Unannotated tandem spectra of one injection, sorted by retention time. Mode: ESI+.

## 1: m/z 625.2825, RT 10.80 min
[393.970,37]
[455.988,34]
[475.993,43]
[477.990,54]
[540.005,141]
[541.009,44]
[545.254,106]
[546.258,37]
[558.018,49]
[573.249,35]
[605.275,54]
[622.029,999]
[623.032,302]
[623.287,51]

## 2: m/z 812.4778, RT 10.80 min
[102.951,78]
[121.103,80]
[184.048,88]
[184.073,999]
[185.078,200]
[244.136,72]
[315.194,254]
[519.293,470]
[520.291,200]
[533.213,76]
[533.278,419]
[810.572,93]
[810.639,74]

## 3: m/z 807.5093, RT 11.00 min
[121.066,122]
[184.077,999]
[186.078,142]
[284.808,115]
[333.199,135]
[497.309,189]
[498.322,149]
[519.369,138]
[551.283,292]
[603.528,119]
[695.429,140]

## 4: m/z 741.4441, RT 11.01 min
[109.004,55]
[133.095,64]
[249.146,74]
[277.182,143]
[277.209,75]
[309.311,61]
[317.171,65]
[335.178,49]
[373.191,83]
[381.296,61]
[491.265,337]
[492.272,131]
[613.455,59]
[623.403,80]
[629.438,295]
[630.411,61]
[630.452,79]
[669.385,51]
[741.451,999]

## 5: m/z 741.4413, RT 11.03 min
[97.025,21]
[115.072,11]
[122.104,14]
[127.038,12]
[137.059,12]
[176.969,12]
[184.066,15]
[185.043,13]
[203.044,11]
[203.177,15]
[249.146,16]
[257.165,11]
[259.166,16]
[267.157,17]
[277.185,35]
[278.178,16]
[307.228,34]
[469.242,16]
[491.262,377]
[492.184,17]
[492.263,107]
[493.286,12]
[629.434,81]
[630.438,24]
[741.452,999]

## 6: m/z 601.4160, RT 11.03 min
[119.083,103]
[121.099,82]
[123.078,98]
[133.100,145]
[145.102,261]
[147.080,134]
[151.072,131]
[157.099,118]
[159.116,146]
[163.110,85]
[165.089,715]
[166.094,107]
[171.113,82]
[173.129,82]
[181.119,133]
[185.131,90]
[203.142,326]
[207.139,92]
[209.132,106]
[211.146,139]
[221.153,999]
[222.155,137]
[247.170,116]
[286.195,86]
[299.198,81]
[325.211,83]
[340.241,155]
[352.238,83]

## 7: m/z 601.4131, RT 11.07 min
[105.065,100]
[107.083,97]
[119.085,154]
[121.101,116]
[133.099,131]
[135.114,140]
[145.100,230]
[147.080,129]
[151.074,101]
[157.102,207]
[159.115,147]
[160.088,138]
[165.090,712]
[166.096,100]
[181.123,118]
[183.116,98]
[185.131,96]
[195.120,113]
[197.131,120]
[199.146,95]
[203.143,329]
[204.150,139]
[207.136,119]
[211.147,124]
[221.153,999]
[222.156,106]
[231.137,107]
[234.163,112]

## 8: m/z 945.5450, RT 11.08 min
[219.139,63]
[255.112,57]
[667.339,88]
[668.358,53]
[681.354,91]
[945.555,999]

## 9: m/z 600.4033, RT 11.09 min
[95.085,128]
[107.084,106]
[119.084,200]
[131.084,143]
[135.117,176]
[137.095,119]
[145.099,187]
[147.079,185]
[151.074,148]
[157.101,349]
[159.116,188]
[160.088,186]
[163.115,131]
[165.090,563]
[171.115,179]
[181.121,209]
[185.129,136]
[197.133,139]
[203.142,372]
[209.132,144]
[221.153,999]
[222.156,284]
[223.149,129]
[247.169,239]
[298.189,115]
[299.202,159]
[352.231,111]
[440.290,111]

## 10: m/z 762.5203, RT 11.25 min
[104.108,42]
[109.086,56]
[110.094,39]
[125.062,38]
[138.092,110]
[151.074,39]
[154.084,49]
[155.107,38]
[172.098,40]
[184.072,999]
[185.080,41]
[219.176,53]
[272.258,51]
[275.206,52]
[284.171,53]
[311.252,41]
[350.306,165]
[351.302,40]
[392.313,54]
[410.329,73]
[423.301,44]
[668.458,38]

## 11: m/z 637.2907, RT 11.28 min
[459.218,50]
[473.234,73]
[474.241,53]
[476.215,45]
[485.231,32]
[486.206,61]
[487.239,34]
[503.246,86]
[504.248,42]
[514.238,40]
[515.244,39]
[531.239,45]
[549.284,109]
[550.283,47]
[559.271,999]
[560.270,446]
[561.276,83]
[577.281,65]
[578.292,52]
[587.267,287]
[588.267,113]
[591.290,41]
[605.274,38]
[619.293,589]
[620.294,306]
[621.297,41]

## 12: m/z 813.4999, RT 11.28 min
[113.061,21]
[135.116,22]
[184.074,271]
[185.077,22]
[265.279,22]
[317.206,27]
[335.251,39]
[413.200,26]
[519.295,170]
[520.295,40]
[521.313,27]
[535.286,120]
[535.332,24]
[536.294,32]
[813.511,999]

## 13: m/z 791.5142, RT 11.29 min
[95.085,69]
[121.100,106]
[123.119,54]
[133.101,65]
[135.114,116]
[145.099,60]
[149.133,79]
[173.134,68]
[175.142,135]
[179.144,77]
[184.072,440]
[187.147,97]
[189.135,74]
[205.160,55]
[242.197,63]
[243.210,87]
[259.202,125]
[261.223,118]
[277.215,291]
[315.164,55]
[333.237,106]
[335.256,999]
[336.260,311]
[351.249,130]
[352.258,121]
[363.259,59]
[611.479,141]
[612.478,57]

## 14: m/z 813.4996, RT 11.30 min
[109.102,11]
[127.037,13]
[181.144,12]
[184.072,154]
[197.075,15]
[239.093,11]
[246.837,13]
[317.207,21]
[318.215,12]
[333.244,14]
[334.252,10]
[335.255,17]
[451.222,14]
[519.292,143]
[520.287,25]
[521.310,34]
[535.203,11]
[535.283,119]
[536.293,42]
[613.471,11]
[810.594,11]
[813.512,999]

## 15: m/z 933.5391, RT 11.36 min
[135.095,172]
[179.141,566]
[222.153,189]
[231.098,194]
[277.218,557]
[313.269,734]
[347.094,335]
[351.249,568]
[352.254,457]
[469.217,179]
[589.483,908]
[590.483,235]
[607.278,255]
[629.273,459]
[630.270,255]
[655.329,999]
[656.323,462]
[681.340,808]
[682.353,276]
[683.356,183]
[771.510,283]

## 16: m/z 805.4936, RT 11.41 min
[184.073,349]
[195.097,61]
[217.122,66]
[270.187,47]
[277.216,71]
[307.150,44]
[331.184,49]
[465.288,44]
[497.308,110]
[549.277,110]
[803.481,55]
[805.503,999]

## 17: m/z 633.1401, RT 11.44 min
[137.058,204]
[169.054,215]
[223.063,635]
[224.061,268]
[225.046,723]
[226.050,294]
[227.035,372]
[269.003,173]
[277.183,266]
[281.053,178]
[285.010,527]
[286.009,369]
[287.011,614]
[299.061,500]
[300.062,383]
[301.061,702]
[302.057,213]
[355.068,700]
[356.073,584]
[357.067,999]
[358.064,444]
[359.035,252]
[360.027,177]
[361.033,197]
[373.097,223]
[375.080,190]
[518.388,168]
[519.402,201]

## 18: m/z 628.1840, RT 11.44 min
[149.043,49]
[167.054,67]
[207.032,90]
[223.063,612]
[224.064,118]
[225.043,327]
[226.044,86]
[227.026,57]
[266.999,134]
[281.051,101]
[285.009,566]
[286.010,162]
[287.002,56]
[297.082,113]
[299.061,611]
[300.061,174]
[301.063,69]
[341.017,51]
[355.069,999]
[356.069,469]
[357.070,137]
[359.026,305]
[360.027,51]
[361.030,49]
[371.103,149]
[372.103,50]
[373.077,80]
[429.086,70]

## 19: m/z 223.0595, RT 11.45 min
[91.054,115]
[96.938,163]
[128.953,105]
[130.940,126]
[132.956,260]
[135.042,96]
[140.951,140]
[147.015,111]
[151.018,112]
[155.972,134]
[164.948,118]
[169.037,276]
[180.984,127]
[191.000,999]
[192.002,309]
[196.976,167]
[207.032,887]
[208.030,191]
[209.012,910]
[210.011,355]
[214.986,177]

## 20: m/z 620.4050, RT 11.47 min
[269.939,35]
[289.943,59]
[290.927,41]
[291.940,37]
[329.959,42]
[331.954,97]
[333.950,43]
[351.960,65]
[353.953,50]
[373.966,32]
[393.971,238]
[395.967,37]
[413.978,126]
[415.972,150]
[455.986,200]
[457.983,69]
[475.995,191]
[477.990,387]
[478.993,35]
[540.006,999]
[541.011,98]
[558.017,327]
[620.413,32]

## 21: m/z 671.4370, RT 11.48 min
[123.038,121]
[137.060,91]
[195.139,91]
[227.129,126]
[277.175,135]
[313.272,144]
[335.182,999]
[336.187,298]
[355.073,117]
[391.209,728]
[392.207,163]

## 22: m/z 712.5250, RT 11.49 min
[119.081,52]
[120.089,41]
[122.098,48]
[131.083,94]
[134.984,69]
[135.116,43]
[145.103,64]
[147.113,55]
[173.138,57]
[175.150,52]
[231.209,106]
[232.211,45]
[239.243,46]
[243.206,71]
[248.236,163]
[249.244,57]
[260.237,999]
[261.240,287]
[278.246,128]
[279.255,76]
[286.291,42]
[309.163,52]
[503.462,47]
[514.453,92]
[532.469,91]
[533.479,105]
[598.511,48]
[694.527,47]

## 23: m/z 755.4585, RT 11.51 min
[86.090,35]
[111.081,35]
[124.998,32]
[155.106,40]
[184.074,545]
[185.075,53]
[251.123,41]
[273.191,34]
[277.180,31]
[306.280,47]
[313.275,44]
[342.284,41]
[343.283,73]
[349.232,37]
[477.242,77]
[491.212,34]
[491.256,140]
[492.262,71]
[505.275,198]
[522.445,41]
[531.406,43]
[612.439,39]
[617.473,35]
[629.430,78]
[755.468,999]

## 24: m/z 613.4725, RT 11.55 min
[95.083,108]
[107.084,129]
[109.101,107]
[119.084,134]
[121.100,190]
[133.099,149]
[135.117,157]
[147.116,241]
[149.129,112]
[159.116,198]
[163.147,105]
[171.118,112]
[173.132,168]
[175.148,129]
[185.133,104]
[187.148,156]
[189.164,106]
[201.166,123]
[259.204,318]
[261.220,374]
[333.243,150]
[335.257,392]
[336.263,136]
[337.275,184]
[521.434,117]
[595.473,242]
[596.478,128]
[613.482,999]

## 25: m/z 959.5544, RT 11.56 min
[335.258,83]
[336.258,108]
[347.095,63]
[405.135,82]
[519.297,53]
[681.346,999]
[682.346,398]
[683.359,91]
[797.519,127]

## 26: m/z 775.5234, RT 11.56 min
[93.067,52]
[109.099,86]
[131.085,71]
[133.100,103]
[135.114,61]
[145.099,66]
[147.116,86]
[149.132,116]
[159.116,57]
[161.132,79]
[173.132,56]
[183.114,48]
[184.069,49]
[187.146,49]
[243.212,70]
[259.206,127]
[261.219,183]
[301.215,64]
[303.228,49]
[335.257,999]
[336.264,230]
[337.272,112]
[369.241,48]
[387.253,57]
[595.472,75]
[613.484,167]
[614.477,73]
[757.534,61]

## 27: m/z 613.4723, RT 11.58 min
[95.083,329]
[107.084,282]
[109.099,384]
[119.085,266]
[121.100,294]
[123.115,257]
[131.084,263]
[133.099,358]
[135.116,428]
[145.101,287]
[147.116,391]
[149.132,328]
[159.116,340]
[161.132,361]
[163.147,202]
[173.131,361]
[175.147,270]
[187.147,303]
[259.205,425]
[261.220,775]
[333.239,210]
[335.259,999]
[336.260,227]
[337.275,450]
[521.432,284]
[539.446,289]
[595.471,480]
[596.474,219]

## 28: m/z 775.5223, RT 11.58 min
[109.100,81]
[119.084,68]
[121.100,74]
[123.116,49]
[131.085,50]
[133.102,58]
[135.115,74]
[145.101,82]
[147.115,89]
[149.132,76]
[159.117,60]
[161.131,67]
[163.146,49]
[173.131,89]
[187.147,58]
[243.211,56]
[259.204,94]
[261.221,255]
[262.228,54]
[301.216,61]
[317.245,48]
[335.257,999]
[336.263,224]
[337.272,87]
[369.239,72]
[387.250,61]
[613.482,145]
[614.487,74]

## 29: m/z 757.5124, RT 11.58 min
[81.071,43]
[105.068,44]
[119.083,47]
[121.099,55]
[133.097,73]
[135.116,106]
[149.131,43]
[151.113,47]
[159.116,52]
[161.133,60]
[163.145,41]
[184.072,999]
[199.147,50]
[201.164,42]
[259.205,65]
[261.221,101]
[277.216,44]
[289.214,47]
[301.219,61]
[303.229,60]
[335.257,128]
[336.257,62]
[369.249,49]
[461.292,52]
[479.298,64]
[595.470,75]
[629.435,73]
[755.454,55]

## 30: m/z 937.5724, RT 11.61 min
[95.085,44]
[107.084,39]
[121.099,57]
[133.099,75]
[147.115,53]
[159.116,40]
[163.057,49]
[163.146,41]
[173.129,42]
[185.129,38]
[244.217,38]
[259.206,74]
[261.223,239]
[263.242,42]
[333.242,65]
[335.258,999]
[336.261,259]
[337.273,106]
[369.246,90]
[387.251,58]
[405.259,43]
[479.297,48]
[497.312,47]
[595.472,83]
[613.486,91]
[614.490,46]
[757.520,51]
[758.534,38]

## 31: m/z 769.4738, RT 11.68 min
[137.058,154]
[181.081,122]
[184.070,402]
[259.203,145]
[267.125,115]
[375.173,103]
[463.269,117]
[489.253,161]
[490.241,103]
[519.293,210]
[599.431,156]
[767.467,999]

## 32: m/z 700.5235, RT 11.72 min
[111.106,42]
[129.063,56]
[177.156,43]
[184.073,483]
[231.206,125]
[236.237,134]
[248.237,999]
[249.242,204]
[250.250,89]
[258.247,41]
[262.255,482]
[263.256,67]
[266.240,89]
[272.251,53]
[291.183,63]
[307.155,55]
[344.115,42]
[394.236,42]
[490.457,63]
[502.464,200]
[503.461,66]
[504.427,56]
[520.461,50]
[521.475,73]
[571.479,51]

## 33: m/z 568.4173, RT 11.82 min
[105.068,311]
[119.086,596]
[121.097,274]
[131.083,299]
[133.099,546]
[135.115,235]
[145.099,999]
[147.115,364]
[155.084,220]
[157.099,562]
[159.117,488]
[171.115,536]
[173.135,302]
[175.149,353]
[181.102,255]
[183.116,488]
[184.121,233]
[185.131,480]
[187.150,360]
[195.116,519]
[197.131,684]
[198.140,224]
[199.147,365]
[209.133,677]
[211.147,452]
[223.149,478]
[225.162,342]
[237.165,232]

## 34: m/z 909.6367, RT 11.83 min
[305.981,128]
[769.495,53]
[909.648,999]

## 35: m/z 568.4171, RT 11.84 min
[105.069,297]
[107.084,336]
[119.084,589]
[121.099,230]
[131.085,307]
[133.100,559]
[143.084,365]
[145.100,999]
[146.105,229]
[147.116,380]
[157.101,563]
[159.116,613]
[169.101,331]
[171.116,603]
[173.132,609]
[175.148,371]
[183.116,435]
[185.131,651]
[187.148,331]
[191.143,232]
[195.116,376]
[197.131,656]
[199.147,360]
[201.164,237]
[209.132,565]
[211.146,470]
[225.164,227]
[338.261,297]

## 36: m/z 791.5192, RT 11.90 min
[81.027,88]
[169.082,72]
[181.083,74]
[183.042,67]
[184.073,999]
[185.075,182]
[186.063,90]
[213.040,72]
[261.104,69]
[335.257,117]
[490.196,70]
[497.308,423]
[535.295,221]
[621.297,115]

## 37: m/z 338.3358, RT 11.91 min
[83.082,216]
[93.068,523]
[95.083,542]
[97.063,493]
[97.100,999]
[100.074,760]
[100.111,179]
[107.084,796]
[109.100,599]
[111.078,420]
[111.116,348]
[114.090,482]
[121.100,783]
[123.115,137]
[125.094,346]
[128.106,273]
[135.116,853]
[139.110,229]
[142.121,237]
[149.132,446]
[153.126,180]
[163.147,262]
[177.165,177]
[181.159,174]
[296.332,320]
[303.305,353]
[321.312,276]
[338.341,456]

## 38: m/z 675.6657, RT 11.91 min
[97.061,42]
[97.098,60]
[109.100,54]
[111.116,52]
[114.093,66]
[121.099,46]
[128.106,59]
[135.115,81]
[139.108,47]
[142.123,51]
[149.132,87]
[153.127,57]
[156.137,85]
[163.145,113]
[170.154,47]
[184.073,812]
[185.076,75]
[198.186,64]
[212.201,62]
[226.218,112]
[268.262,58]
[303.304,276]
[304.304,57]
[321.314,350]
[322.321,84]
[338.341,999]
[339.345,319]
[340.349,53]

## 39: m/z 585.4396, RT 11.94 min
[95.085,589]
[109.100,422]
[121.101,676]
[123.116,442]
[133.100,552]
[135.116,455]
[145.101,514]
[147.116,637]
[149.131,574]
[159.117,519]
[161.133,616]
[173.134,747]
[175.148,412]
[185.130,323]
[187.145,520]
[189.164,439]
[203.179,392]
[215.179,509]
[233.190,477]
[241.192,345]
[259.205,453]
[261.221,979]
[307.226,999]
[308.231,426]
[333.244,351]
[335.258,772]
[493.412,433]
[567.436,425]

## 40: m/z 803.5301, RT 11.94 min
[86.098,53]
[123.117,35]
[183.041,35]
[184.070,226]
[197.078,44]
[217.117,62]
[233.190,49]
[237.115,35]
[259.204,43]
[301.141,207]
[302.144,40]
[307.222,114]
[349.202,46]
[413.186,36]
[413.265,999]
[414.270,237]
[415.254,44]
[455.300,37]
[585.443,46]
[787.489,49]

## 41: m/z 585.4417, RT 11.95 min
[95.084,560]
[107.084,435]
[109.100,675]
[119.084,475]
[121.100,829]
[131.085,444]
[133.099,746]
[135.116,739]
[145.100,640]
[147.116,808]
[149.130,469]
[159.116,759]
[161.132,635]
[171.116,396]
[173.131,770]
[187.147,618]
[189.163,447]
[201.164,401]
[213.161,406]
[215.179,489]
[231.174,428]
[259.206,478]
[261.221,623]
[307.227,898]
[309.242,442]
[335.258,999]
[493.405,541]
[567.441,728]

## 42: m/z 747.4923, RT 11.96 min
[95.084,88]
[107.084,89]
[109.099,124]
[121.099,207]
[131.084,125]
[133.100,97]
[135.116,136]
[145.100,110]
[147.118,97]
[149.131,117]
[159.115,144]
[161.131,100]
[173.132,95]
[187.147,74]
[213.164,79]
[215.180,170]
[233.189,136]
[259.205,89]
[261.221,222]
[307.226,999]
[308.230,202]
[309.237,99]
[335.258,676]
[336.262,207]
[369.243,83]
[567.441,73]
[585.452,296]
[586.459,90]

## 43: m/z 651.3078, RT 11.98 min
[459.218,66]
[473.230,52]
[474.233,40]
[503.247,36]
[549.287,80]
[550.289,33]
[559.270,999]
[560.273,347]
[561.274,66]
[577.281,81]
[578.280,36]
[587.265,258]
[588.274,97]
[591.300,69]
[592.291,43]
[619.292,565]
[620.296,234]

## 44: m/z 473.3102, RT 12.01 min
[174.143,33]
[249.021,31]
[249.066,383]
[250.065,36]
[251.045,35]
[285.225,34]
[305.132,559]
[306.130,126]
[307.103,43]
[361.143,46]
[361.193,999]
[362.193,170]
[363.160,48]
[363.192,50]
[417.254,88]
[418.267,41]
[473.308,37]

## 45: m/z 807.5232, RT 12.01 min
[119.082,52]
[121.097,64]
[133.098,46]
[135.121,45]
[145.100,88]
[146.983,46]
[147.114,98]
[159.115,79]
[173.128,55]
[184.073,999]
[185.074,100]
[213.165,55]
[215.180,94]
[216.180,50]
[231.175,47]
[233.189,136]
[261.223,101]
[307.230,530]
[308.225,79]
[309.242,74]
[333.233,45]
[335.257,475]
[336.264,107]
[337.279,40]
[361.185,62]
[417.260,50]
[567.437,79]
[585.458,52]

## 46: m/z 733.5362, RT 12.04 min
[93.064,37]
[95.078,35]
[123.115,33]
[131.089,26]
[145.097,33]
[147.119,30]
[173.140,27]
[174.136,26]
[175.110,37]
[179.145,25]
[184.073,53]
[185.076,31]
[201.134,30]
[209.137,31]
[289.216,34]
[304.276,43]
[307.225,32]
[335.257,36]
[336.268,32]
[339.265,38]
[349.232,25]
[414.304,57]
[623.425,38]
[715.538,28]
[731.421,24]
[731.481,28]
[733.542,999]

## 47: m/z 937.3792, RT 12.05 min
[274.283,37]
[307.216,39]
[491.265,144]
[657.343,73]
[681.350,39]
[769.483,999]
[770.489,499]
[771.484,99]
[935.430,36]
[935.567,829]

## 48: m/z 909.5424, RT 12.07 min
[137.057,8]
[145.048,14]
[195.027,8]
[197.074,9]
[241.148,8]
[307.232,9]
[348.099,9]
[365.106,8]
[491.260,20]
[492.270,10]
[497.293,9]
[519.297,13]
[653.314,114]
[654.312,39]
[659.360,68]
[660.353,13]
[747.510,19]
[748.494,21]
[769.357,8]
[769.482,132]
[770.487,72]
[771.491,22]
[772.477,8]
[773.494,8]
[907.424,8]
[909.555,999]

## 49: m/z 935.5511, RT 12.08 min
[99.046,41]
[279.210,43]
[312.257,44]
[314.282,49]
[335.255,54]
[401.214,41]
[491.255,87]
[495.292,56]
[497.291,47]
[657.346,273]
[681.345,226]
[682.349,108]
[683.357,65]
[769.487,999]
[770.489,451]
[771.495,83]
[773.485,54]
[773.520,53]

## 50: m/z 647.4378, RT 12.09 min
[123.038,78]
[123.076,82]
[125.058,74]
[294.233,71]
[313.268,99]
[335.182,999]
[336.181,78]
[391.211,467]
[392.210,133]
[519.401,212]

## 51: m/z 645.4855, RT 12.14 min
[135.121,36]
[137.055,44]
[165.166,49]
[219.108,37]
[277.141,32]
[333.211,39]
[519.413,58]
[645.492,999]

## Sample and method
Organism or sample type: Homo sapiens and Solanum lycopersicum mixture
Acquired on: maXis
Run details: serum percent: 50; extract: 70/30 methanol/water, SPE Oasis HLB; material: mixture of human serum (NIST SRM 1950), human fecal extracts and tomato seedling extract
Dataset: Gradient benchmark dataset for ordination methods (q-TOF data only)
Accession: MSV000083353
